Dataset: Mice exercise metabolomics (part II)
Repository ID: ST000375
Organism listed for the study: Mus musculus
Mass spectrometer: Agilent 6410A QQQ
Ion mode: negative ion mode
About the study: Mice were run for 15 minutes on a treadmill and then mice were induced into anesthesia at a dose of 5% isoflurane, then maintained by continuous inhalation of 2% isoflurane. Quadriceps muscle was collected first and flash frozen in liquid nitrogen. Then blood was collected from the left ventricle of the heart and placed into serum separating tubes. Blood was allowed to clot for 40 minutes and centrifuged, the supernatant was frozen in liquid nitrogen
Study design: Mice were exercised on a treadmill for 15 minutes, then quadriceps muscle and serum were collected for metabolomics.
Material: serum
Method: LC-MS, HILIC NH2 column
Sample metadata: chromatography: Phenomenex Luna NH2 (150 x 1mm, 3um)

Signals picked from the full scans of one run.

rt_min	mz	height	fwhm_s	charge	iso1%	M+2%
23.14	256.239	6.4e2	24	-	-	-
23.16	176.052	1.4e3	23	-	-	-
23.16	299.824	1.1e3	38	-	-	-
23.16	230.922	8.5e2	10	-	-	-
23.17	395.876	9.9e2	19	-	-	-
23.17	152.943	8.0e2	22	-	-	-
23.17	209.071	7.4e2	11	-	-	-
23.19	194.911	1.0e3	6	-	-	-
23.19	208.080	8.7e2	7	-	-	-
23.21	442.868	7.6e2	19	-	-	-
23.22	338.903	1.4e3	19	-	-	-
23.22	398.867	9.0e2	35	-	-	-
23.22	293.898	8.0e2	12	-	-	-
23.22	476.840	6.4e2	12	-	-	-
23.24	199.812	7.9e2	21	-	-	-
23.24	318.896	7.3e2	14	-	-	-
23.26	276.936	1.4e3	33	-	-	-
23.26	261.062	1.3e3	64	-	-	-
23.26	397.868	1.3e3	137	-	-	-
23.26	380.913	1.0e3	23	-	-	-
23.26	235.187	6.6e2	30	-	-	-
23.27	196.911	1.3e3	7	-	-	-
23.27	290.907	9.3e2	27	-	-	-
23.27	193.064	7.6e2	10	-	-	-
23.29	372.973	9.7e2	16	-	-	-
23.29	534.810	8.8e2	45	-	-	-
23.31	249.040	1.3e3	7	-	-	-
23.31	195.818	1.2e3	9	-	-	-
23.31	255.829	1.1e3	22	-	-	-
23.31	171.146	7.9e2	16	-	-	-
23.32	440.874	1.6e3	17	1	46	-
23.34	209.941	1.5e3	21	-	-	-
23.34	152.945	7.0e2	16	-	-	-
23.36	352.861	1.0e3	103	-	-	-
23.36	456.835	8.9e2	49	-	-	-
23.36	211.939	6.8e2	25	-	-	-
23.36	143.112	6.5e2	38	-	-	-
23.37	115.080	8.3e2	6	-	-	-
23.44	578.821	7.2e2	31	-	-	-
23.44	344.004	7.2e2	9	-	-	-
23.46	287.918	2.0e3	23	-	-	-
23.46	257.931	1.9e3	19	-	-	-
23.46	249.041	1.3e3	10	1	24	-
23.46	331.925	1.0e3	20	-	-	-
23.46	299.825	1.0e3	11	-	-	-
23.46	59.020	6.6e2	21	-	-	-
23.47	196.909	1.3e3	11	-	-	-
23.49	260.922	1.0e3	11	-	-	-
23.49	442.871	9.9e2	70	-	-	-
23.51	487.288	1.0e3	31	-	-	-
23.52	197.043	6.5e2	8	-	-	-
23.54	343.998	9.1e2	8	-	-	-
23.56	287.914	2.1e3	29	-	-	-
23.56	370.870	8.2e2	17	-	-	-
23.57	248.979	1.3e3	22	-	-	-
23.59	209.939	1.8e3	58	-	-	-
23.59	283.269	1.5e3	39	-	-	-
23.59	155.950	1.4e3	35	-	-	-
23.59	983.006	1.3e3	11	-	-	-
23.59	257.823	9.9e2	47	-	-	-
23.59	290.905	8.2e2	13	-	-	-
23.59	289.916	8.0e2	20	-	-	-
23.59	230.922	7.4e2	18	-	-	-
23.61	196.912	1.1e3	16	-	-	-
23.62	259.925	1.7e3	29	-	-	-
23.62	366.888	1.2e3	9	-	-	-
23.62	372.975	9.5e2	22	-	-	-
23.62	441.880	6.5e2	28	-	-	-
23.64	197.815	1.5e3	31	-	-	-
23.64	191.027	9.5e2	22	-	-	-
23.66	249.041	1.6e3	15	-	-	-
23.67	335.905	1.9e3	24	-	-	-
23.67	195.813	1.4e3	22	-	-	-
23.67	397.865	1.4e3	10	-	-	-
23.67	196.905	1.2e3	22	-	-	-
23.67	329.928	9.8e2	31	-	-	-
23.67	578.820	9.5e2	41	-	-	-
23.71	248.977	1.0e3	13	-	-	-
23.71	343.999	8.9e2	19	-	-	-
23.72	440.876	1.8e3	102	-	-	-
23.72	982.998	1.4e3	219	-	-	-
23.72	299.823	1.0e3	23	-	-	-
23.72	194.938	9.5e2	9	-	-	-
23.72	143.115	7.1e2	18	-	-	-
23.74	310.906	2.2e3	32	-	-	-
23.74	157.127	1.2e3	51	-	-	-
23.74	276.937	1.2e3	16	-	-	-
23.74	193.059	6.8e2	12	-	-	-
23.76	174.958	2.0e3	30	-	-	-
23.76	272.886	1.2e3	12	-	-	-
23.76	59.016	7.6e2	16	-	-	-
23.77	160.849	1.3e3	14	-	-	-
23.77	152.943	8.8e2	11	-	-	-
23.77	294.894	8.0e2	83	-	-	-
23.77	412.828	8.0e2	23	-	-	-
23.79	191.023	9.4e2	20	-	-	-
23.79	456.834	8.7e2	15	1	47	-
23.79	517.856	6.6e2	62	-	-	-
23.81	366.892	1.4e3	57	-	-	-
23.81	261.060	1.1e3	10	-	-	-
